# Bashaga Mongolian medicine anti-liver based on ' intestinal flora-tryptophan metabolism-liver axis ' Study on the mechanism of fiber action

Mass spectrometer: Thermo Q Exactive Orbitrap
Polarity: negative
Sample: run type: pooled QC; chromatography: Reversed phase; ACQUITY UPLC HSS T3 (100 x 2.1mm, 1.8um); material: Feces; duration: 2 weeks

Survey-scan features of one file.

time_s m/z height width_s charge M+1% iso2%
84 222.8295 1.9e5 8 - - -
84 281.9236 1.9e5 10 - - -
84 246.1093 1.8e5 10 - - -
84 103.0388 1.7e5 14 - - -
84 286.9538 1.6e5 12 - - -
84 171.9457 1.5e5 17 - - -
84 333.9315 1.4e5 8 - - -
84 187.8602 1.3e5 10 - - -
84 212.0229 1.2e5 10 - - -
84 426.1258 1.1e5 8 - - -
86 180.9805 4.3e5 8 - - -
86 382.9213 4.3e5 12 - - -
86 132.8667 4.2e5 18 - - -
86 264.0726 4.1e5 10 - - -
86 160.0606 3.7e5 12 - - -
86 380.9243 3.6e5 12 - - -
86 140.9853 3.5e5 10 - - -
86 457.1202 3.2e5 12 - - -
86 429.9968 3.2e5 6 - - -
86 431.0049 3.1e5 6 - - -
86 170.0450 2.9e5 8 - - -
86 344.9476 2.6e5 19 - - -
86 290.0883 2.5e5 10 - - -
86 167.0010 2.4e5 10 - - -
86 237.0185 2.4e5 12 - - -
86 408.0239 2.4e5 8 - - -
86 255.0180 2.3e5 10 - - -
86 219.0983 2.3e5 8 - - -
86 159.0766 2.2e5 13 - - -
86 134.8638 2.2e5 14 - - -
86 233.0776 2.1e5 14 - - -
86 115.0389 2.0e5 17 - - -
86 125.0232 2.0e5 12 - - -
86 476.0027 1.6e5 10 - - -
86 150.9697 1.6e5 14 - - -
86 194.0123 1.6e5 12 - - -
86 260.0889 1.6e5 12 - - -
86 231.9674 1.4e5 10 - - -
86 136.8621 1.3e5 23 - - -
86 346.9444 1.3e5 19 - - -
86 126.9039 8.9e4 8 - - -
86 190.0714 8.7e4 21 - - -
86 491.9884 8.4e4 10 - - -
86 378.0355 7.3e4 10 - - -
88 455.1019 3.2e5 8 - - -
88 544.0729 3.0e5 10 - - -
88 169.0167 2.8e5 14 - - -
88 173.0560 2.6e5 17 - - -
88 415.1094 2.5e5 10 - - -
88 418.1124 2.5e5 12 - - -
88 152.0013 2.3e5 8 - - -
88 222.0074 2.3e5 12 - - -
88 615.1097 2.3e5 8 - - -
88 706.1260 2.1e5 8 - - -
88 224.0230 2.0e5 15 - - -
88 339.0936 1.9e5 13 - - -
88 265.0567 1.8e5 14 - - -
88 721.2019 1.8e5 13 - - -
88 427.0181 1.4e5 11 - - -
88 309.0832 1.4e5 15 - - -
88 482.0373 1.3e5 8 - - -
88 206.9964 1.1e5 15 - - -
88 424.1095 1.1e5 10 - - -
88 320.0080 1.1e5 15 - - -
88 257.0336 1.1e5 14 - - -
88 501.1461 1.1e5 13 - - -
88 433.1201 1.0e5 10 - - -
90 327.0935 5.2e5 15 - - -
90 425.1302 5.2e5 9 - - -
90 237.0613 4.9e5 19 - - -
90 252.0183 4.6e5 15 - - -
90 443.1408 4.6e5 9 - - -
90 471.1357 4.2e5 9 - - -
90 440.0259 4.1e5 13 - - -
90 307.0721 4.1e5 9 - - -
90 486.0324 3.9e5 11 - - -
90 335.0920 3.7e5 11 - - -
90 323.0986 3.5e5 13 - - -
90 267.0721 3.3e5 13 - - -
90 601.1288 3.3e5 9 - - -
90 593.1571 3.2e5 9 - - -
90 827.2674 3.2e5 11 - - -
90 531.1791 2.9e5 6 - - -
90 247.9624 2.8e5 12 - - -
90 606.0745 2.8e5 9 - - -
90 164.9854 2.7e5 6 - - -
90 251.0772 2.4e5 13 - - -
90 142.0500 2.4e5 13 - - -
90 681.2087 2.4e5 9 - - -
90 462.0925 2.3e5 10 - - -
90 262.0569 2.3e5 11 - - -
90 646.0689 2.2e5 11 - - -
90 223.0820 2.0e5 9 - - -
90 253.0024 2.0e5 13 - - -
90 284.0446 1.9e5 15 - - -
90 174.0764 1.9e5 11 - - -
90 701.1915 1.8e5 17 - - -
90 219.0507 1.7e5 15 - - -
90 211.0278 1.7e5 13 - - -
90 382.1358 1.7e5 9 - - -
90 234.0618 1.6e5 14 - - -
90 609.1891 1.5e5 9 - - -
90 129.0182 1.5e5 27 - - -
90 204.0508 1.4e5 11 - - -
90 565.0478 1.4e5 13 - - -
90 174.0400 1.4e5 9 - - -
90 254.0340 1.4e5 13 - - -
90 297.0834 1.4e5 8 - - -
90 379.1363 1.4e5 9 - - -
90 160.0242 1.3e5 14 - - -
90 173.0083 1.3e5 12 - - -
90 783.1497 1.2e5 11 - - -
90 500.0719 1.1e5 9 - - -
90 233.0666 1.1e5 13 - - -
90 603.0857 1.1e5 11 - - -
90 461.1517 1.1e5 9 - - -
90 411.0236 1.1e5 15 - - -
90 216.0986 1.1e5 15 - - -
90 989.3194 1.0e5 9 - - -
90 248.0776 9.3e4 15 - - -
90 404.0770 9.0e4 11 - - -
90 227.1147 8.7e4 21 - - -
90 218.0666 8.6e4 23 - - -
90 232.0825 8.5e4 13 - - -
90 305.1358 8.3e4 12 - - -
90 245.0779 8.0e4 10 - - -
90 353.1094 7.8e4 11 - - -
90 371.1198 7.7e4 11 - - -
90 229.0827 6.8e4 14 - - -
90 140.0342 6.7e4 13 - - -
92 489.1465 4.8e5 9 - - -
92 282.0291 4.6e5 11 - - -
92 473.1515 4.5e5 9 - - -
92 274.1047 4.2e5 11 - - -
92 476.1259 4.1e5 11 - - -
92 301.1042 4.1e5 15 - - -
92 536.1481 3.5e5 13 1 18 -
92 485.1519 3.5e5 11 1 48 -
92 238.1294 3.5e5 9 - - -
92 481.1676 3.2e5 9 - - -
92 247.0934 3.1e5 9 - - -
92 220.0394 3.0e5 9 - - -
92 344.0836 2.8e5 13 - - -
92 253.0929 2.7e5 11 - - -
92 203.0668 2.6e5 15 - - -
92 173.0924 2.6e5 11 - - -
92 728.2100 2.5e5 13 1 25 -
92 483.0998 2.2e5 11 - - -
92 285.0223 2.2e5 9 - - -
92 337.0782 2.1e5 11 - - -
92 679.1930 2.0e5 9 - - -
92 413.1306 1.8e5 11 - - -
92 509.1283 1.7e5 11 - - -
92 223.1085 1.7e5 9 - - -
92 189.0622 1.7e5 9 - - -
92 191.0555 1.6e5 21 - - -
92 454.0052 1.5e5 17 - - -
92 325.0782 1.5e5 13 - - -
92 283.1036 1.5e5 11 - - -
92 506.1363 1.5e5 11 - - -
92 458.0612 1.4e5 26 - - -
92 577.1624 1.4e5 9 - - -
92 171.0403 1.4e5 11 - - -
92 318.9997 1.3e5 11 - - -
92 138.0663 1.3e5 11 - - -
92 306.1129 1.2e5 9 - - -
92 100.0391 1.2e5 13 - - -
92 369.1049 1.2e5 13 - - -
92 232.0396 1.1e5 9 - - -
92 621.1874 1.1e5 11 - - -
92 590.1931 1.1e5 9 - - -
92 159.0290 1.0e5 9 - - -
92 267.0182 9.9e4 9 - - -
92 264.1454 9.5e4 9 - - -
92 239.0229 9.1e4 19 - - -
92 243.0986 8.6e4 9 - - -
92 557.0797 8.2e4 13 - - -
92 201.0875 8.2e4 6 - - -
92 110.9568 7.5e4 9 - - -
92 306.0834 6.4e4 12 - - -
92 155.0341 5.8e4 13 - - -
92 234.0189 5.5e4 9 - - -
92 278.0883 5.0e4 17 - - -
95 338.1097 2.8e5 11 - - -
95 139.0502 2.5e5 11 - - -
95 591.1777 2.1e5 13 - - -
95 458.0239 1.1e5 17 - - -
95 617.1546 9.9e4 11 - - -
95 386.0944 9.2e4 9 - - -
95 457.0165 6.5e4 13 - - -
97 429.1249 3.8e5 11 - - -
97 141.8670 1.9e5 51 - - -
97 143.8642 1.2e5 33 - - -
97 301.9056 7.6e4 9 - - -
99 214.8796 3.8e5 33 - - -
99 187.8603 1.8e5 31 - - -
99 189.8575 1.6e5 11 - - -
99 168.8862 1.3e5 33 - - -
99 216.8762 1.0e5 9 - - -
99 186.8969 7.7e4 30 - - -
